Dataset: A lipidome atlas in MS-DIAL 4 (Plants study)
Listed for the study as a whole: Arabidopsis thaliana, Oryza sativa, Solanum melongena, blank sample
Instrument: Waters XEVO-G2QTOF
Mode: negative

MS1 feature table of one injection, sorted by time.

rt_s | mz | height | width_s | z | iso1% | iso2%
4 | 341.0474 | 5.1e2 | 4 | - | - | -
4 | 256.9515 | 4.3e2 | 2 | - | - | -
4 | 223.8391 | 3.2e2 | 3 | - | - | -
4 | 215.8715 | 5.0e2 | 2 | - | - | -
5 | 189.8579 | 3.4e2 | 3 | - | - | -
5 | 305.9381 | 4.1e2 | 6 | - | - | -
5 | 271.9193 | 3.2e2 | 2 | - | - | -
5 | 136.0552 | 3.0e2 | 1 | - | - | -
5 | 261.8905 | 2.4e2 | 2 | - | - | -
6 | 146.9356 | 4.2e2 | 4 | - | - | -
6 | 197.8097 | 3.4e2 | 4 | - | - | -
6 | 135.9019 | 3.0e2 | 3 | - | - | -
6 | 216.8762 | 2.9e2 | 3 | - | - | -
6 | 180.9755 | 3.3e2 | 1 | - | - | -
6 | 148.0514 | 2.6e2 | 4 | - | - | -
7 | 161.8487 | 2.9e2 | 5 | - | - | -
7 | 102.9481 | 2.5e2 | 2 | - | - | -
7 | 239.9005 | 2.8e2 | 2 | - | - | -
7 | 190.9301 | 3.8e2 | 3 | - | - | -
7 | 341.0536 | 3.8e2 | 2 | - | - | -
7 | 136.0502 | 2.8e2 | 3 | - | - | -
8 | 229.8759 | 4.3e2 | 1 | - | - | -
8 | 116.9258 | 3.0e2 | 2 | - | - | -
9 | 263.8837 | 2.6e2 | 3 | - | - | -
9 | 195.8117 | 2.9e2 | 3 | - | - | -
9 | 255.8191 | 4.1e2 | 1 | - | - | -
9 | 162.8376 | 3.5e2 | 2 | - | - | -
9 | 214.8781 | 3.3e2 | 3 | - | - | -
9 | 189.8622 | 3.1e2 | 2 | - | - | -
10 | 205.8393 | 4.8e2 | 4 | - | - | -
10 | 231.9310 | 3.0e2 | 2 | - | - | -
10 | 217.8661 | 2.8e2 | 1 | - | - | -
10 | 148.0474 | 2.5e2 | 2 | - | - | -
10 | 299.8626 | 2.9e2 | 2 | - | - | -
10 | 160.8406 | 2.7e2 | 3 | - | - | -
10 | 134.0330 | 2.4e2 | 2 | - | - | -
11 | 160.8430 | 4.5e2 | 2 | - | - | -
11 | 207.8373 | 4.1e2 | 3 | - | - | -
11 | 249.9745 | 4.0e2 | 2 | - | - | -
11 | 163.8473 | 2.6e2 | 5 | - | - | -
